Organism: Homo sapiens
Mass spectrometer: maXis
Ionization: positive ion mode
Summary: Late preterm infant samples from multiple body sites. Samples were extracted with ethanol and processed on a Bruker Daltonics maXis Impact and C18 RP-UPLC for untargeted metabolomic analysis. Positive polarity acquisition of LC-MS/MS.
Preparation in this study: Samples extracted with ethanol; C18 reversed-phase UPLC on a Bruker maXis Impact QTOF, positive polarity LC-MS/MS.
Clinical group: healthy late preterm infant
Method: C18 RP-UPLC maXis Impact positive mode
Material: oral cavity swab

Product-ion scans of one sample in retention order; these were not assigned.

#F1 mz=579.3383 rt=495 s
mass/charge	abundance
262.9980	100
180.9915	49
235.0026	33
244.9873	19
319.0615	15
199.0026	10
237.0556	9
264.0011	9
152.9963	7
219.0077	7
216.9916	7
162.9809	6
449.2003	6
393.1367	5
375.1252	5
291.0667	4
293.1178	4
281.0092	4
236.0054	3
337.0733	3
191.0124	3
275.0721	3

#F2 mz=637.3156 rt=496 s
mass/charge	abundance
581.2518	100
637.3153	40
393.0916	33
582.2551	32
525.1881	28
337.0283	22
526.1908	7
147.1184	7
583.2584	6
394.0945	5
469.1251	5
338.0314	3
239.0500	3

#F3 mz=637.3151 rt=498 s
mass/charge	abundance
581.2516	100
393.0916	40
637.3156	37
525.1879	32
582.2547	32
337.0277	27
526.1928	9
147.1183	9
394.0952	6
583.2561	6
469.1242	6
239.0492	4
338.0318	3
295.1127	3

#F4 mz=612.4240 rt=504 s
mass/charge	abundance
612.4241	100
609.3462	5
315.1003	5
180.9915	5
609.4155	4
269.1380	3
317.1791	3
175.1358	3
117.0925	2
389.2551	2
283.2669	2
331.2178	2
543.2411	2
561.2266	2
610.4392	2
313.2023	2
609.8521	2
133.0888	2
610.3422	2
563.3923	2
149.0613	2
179.0706	2

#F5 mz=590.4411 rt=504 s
mass/charge	abundance
587.4217	100
588.4253	57
175.1355	12
157.1238	12
117.0936	11
87.0475	10
411.3705	9
108.0880	7
590.4342	5
137.1096	5
215.1317	4
152.9975	4
180.9944	4
209.0602	4
587.9071	4
321.1823	3

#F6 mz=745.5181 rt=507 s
mass/charge	abundance
745.5182	100
743.5224	3
743.4796	2
742.5515	2
309.2860	2
310.2809	2
337.1066	2
664.0588	1
431.3052	1
743.4146	1
669.3929	1
365.1378	1

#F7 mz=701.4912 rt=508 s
mass/charge	abundance
701.4912	100
310.2890	3
184.0756	2
699.4795	2
365.1421	1
309.2784	1
699.4156	1
311.2884	1
659.2879	1
311.2643	1
293.2228	1
698.4536	1

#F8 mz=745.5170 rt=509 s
mass/charge	abundance
745.5162	100
743.5264	7
743.4473	6
365.1378	5
337.1088	5
309.2840	3

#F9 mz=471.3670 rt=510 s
mass/charge	abundance
471.3709	100
469.3698	10
469.3358	7
363.1737	4
149.1330	4
251.0543	4
119.0865	3
425.3444	3
177.0950	3
137.1396	3
159.0971	3
95.0880	3
255.2111	3
453.3437	3

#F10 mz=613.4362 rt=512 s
mass/charge	abundance
613.4370	100
611.4158	23
611.9170	16
317.1715	5
310.2863	2
337.1096	2
611.3256	1
149.1013	1
129.0186	1
147.1165	1
85.1018	1
427.3658	1

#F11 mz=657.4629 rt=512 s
mass/charge	abundance
657.4621	100
655.4465	11
337.1093	6
654.4119	6
339.1146	5
653.8870	5
340.1186	4
581.3408	4

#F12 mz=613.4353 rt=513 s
mass/charge	abundance
613.4362	100
611.4136	24
611.9114	15
317.1732	8
137.1366	2
337.1077	2
141.1249	2
610.4001	2
610.3577	2

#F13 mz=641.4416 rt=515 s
mass/charge	abundance
641.4454	100
325.2006	9
337.1103	7
305.1597	4
175.1341	3
639.4203	2
227.1279	2
638.4328	2
447.3000	2
117.0940	2
639.4659	2
505.3436	1
233.1780	1
157.1235	1
389.2556	1
125.0993	1
455.3452	1
326.2092	1
638.9352	1
331.2200	1
189.1124	1
303.1364	1

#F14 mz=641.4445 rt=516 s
mass/charge	abundance
641.4424	100
337.1089	7
325.1990	6
639.4313	3
117.0927	2
313.2018	2
338.1111	2
157.1083	2
447.2944	2
621.4221	2
305.1599	2
175.1356	2
563.3831	2
227.1291	2
389.2545	2
186.1279	1
115.0777	1
177.1107	1
638.4254	1
326.2057	1
133.0854	1
505.3475	1

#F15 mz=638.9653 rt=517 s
mass/charge	abundance
325.2015	100
337.1075	55
117.0927	28
505.3394	28
637.4343	24
389.2593	24
175.1351	19
305.1606	16
313.2032	16
115.0762	16
635.4318	16
621.4199	14
447.2990	13
157.1232	13
338.1110	12
291.2166	11
133.0876	10
622.4283	10
581.2422	10
331.2115	10
326.1985	8
390.2633	8

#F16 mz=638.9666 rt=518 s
mass/charge	abundance
337.1045	100
325.2023	97
637.4392	51
326.2052	41
338.1134	36
621.4342	36
635.4211	34
505.3320	32
117.0928	30
115.0762	30
389.2537	26
175.1339	26
637.3307	21
157.1068	20
199.1371	19
563.3826	19
636.4360	16
636.5025	16
233.1734	15
291.2258	14
321.0708	14
123.1175	14

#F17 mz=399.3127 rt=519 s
mass/charge	abundance
399.3127	100
109.1014	17
397.3291	5

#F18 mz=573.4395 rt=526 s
mass/charge	abundance
573.4401	100
337.1072	7
571.4178	5
149.0590	4
261.1107	3
365.1381	3
338.1153	3
411.3633	2

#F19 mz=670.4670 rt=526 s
mass/charge	abundance
670.4664	100
667.5195	11
668.5212	5
365.1390	5
175.1343	4
117.0932	4
667.3903	3
186.1246	3
389.2534	3
325.2067	2
447.2898	2
668.4568	2
149.0606	2
81.0323	1
505.3376	1
366.1441	1
337.1079	1

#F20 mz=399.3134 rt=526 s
mass/charge	abundance
399.3123	100
115.9640	11

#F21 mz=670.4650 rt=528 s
mass/charge	abundance
670.4650	100
667.5121	3
117.0915	3
447.2973	3
389.2586	3
175.1349	2
365.1384	2
505.3385	2
668.5229	2
563.3837	2
667.4467	1
621.4240	1
157.1068	1
99.0805	1
668.4554	1
255.1618	1
622.4239	1
186.1260	1
506.3398	1
233.1759	1
545.3666	1
668.3872	1

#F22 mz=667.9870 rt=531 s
mass/charge	abundance
665.5027	100
157.1035	85
117.0924	75
665.4590	71
505.3400	58
389.2567	57
365.1421	55
325.2032	53
407.2132	51
447.2949	50
666.4543	48
175.1322	48
621.4259	45
115.0783	43
563.3923	39
215.1460	36
233.1742	35
337.1100	34
664.4689	34
331.2116	30
665.3967	29
564.3884	29

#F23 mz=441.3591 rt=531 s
mass/charge	abundance
441.3591	100
439.3620	31
425.3472	14
135.1167	9
438.5123	8
137.1359	7
426.3489	6
423.3248	6
439.5106	5
95.0865	5
315.0977	5
231.1782	4

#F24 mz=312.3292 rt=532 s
mass/charge	abundance
312.3290	100
149.0607	49
105.0342	20
88.0770	13
150.0625	3
310.3157	3

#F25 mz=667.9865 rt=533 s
mass/charge	abundance
665.5040	100
365.1398	43
459.3261	39
666.4578	34
325.2036	30
115.0752	28
117.0925	22
337.1047	19
665.4221	17
460.3464	16
165.0957	15
407.2172	14
664.4794	14
445.2841	14
326.1974	14
175.1339	13
329.2032	11
621.4230	11
215.0195	11
371.2397	11

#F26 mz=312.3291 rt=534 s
mass/charge	abundance
312.3299	100
149.0607	63
88.0776	21
105.0352	21
135.0793	10
116.9725	4
310.3119	3
175.1479	3
150.0642	3
149.0940	2
197.0454	2
139.9904	2
121.1027	2
270.1772	2
118.9673	2

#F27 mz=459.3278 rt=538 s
mass/charge	abundance
459.3286	100
439.3623	30
411.3677	18
457.3493	11
440.3657	8
301.2165	8
137.1362	7
457.3130	7
243.2140	6
189.1669	6
95.0888	5
123.1177	5
412.3734	5
135.1185	4
355.2727	4
109.1010	4
185.1382	4
261.1825	4

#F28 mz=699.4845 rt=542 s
mass/charge	abundance
699.4861	100
389.2535	3
175.1326	3
447.2975	2
563.3798	2
505.3395	2
233.1774	2
621.4266	2
117.0928	2
157.1037	2
679.4680	1
186.1240	1
331.2089	1
337.1060	1
401.2337	1
696.4708	1
506.3363	1
115.0774	1
448.2971	1
564.3796	1
697.5327	1
313.2017	1

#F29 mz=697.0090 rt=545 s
mass/charge	abundance
117.0922	100
389.2547	81
115.0756	79
505.3445	70
447.2910	65
694.4697	58
563.3884	53
337.1074	53
215.1466	50
561.3624	45
693.4741	43
99.0831	41
621.4235	39
175.1344	39
445.2802	33
564.3829	30
679.4644	28
157.1127	27
448.2987	27
108.0872	26
619.4066	25
371.2401	24

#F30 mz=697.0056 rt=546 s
mass/charge	abundance
175.1342	100
115.0754	79
447.2989	75
505.3337	71
679.4679	63
117.0916	52
387.2327	52
337.1078	50
133.0874	50
233.1757	45
621.4244	45
563.3800	43
445.2801	40
695.4081	33
693.4728	32
186.1286	32
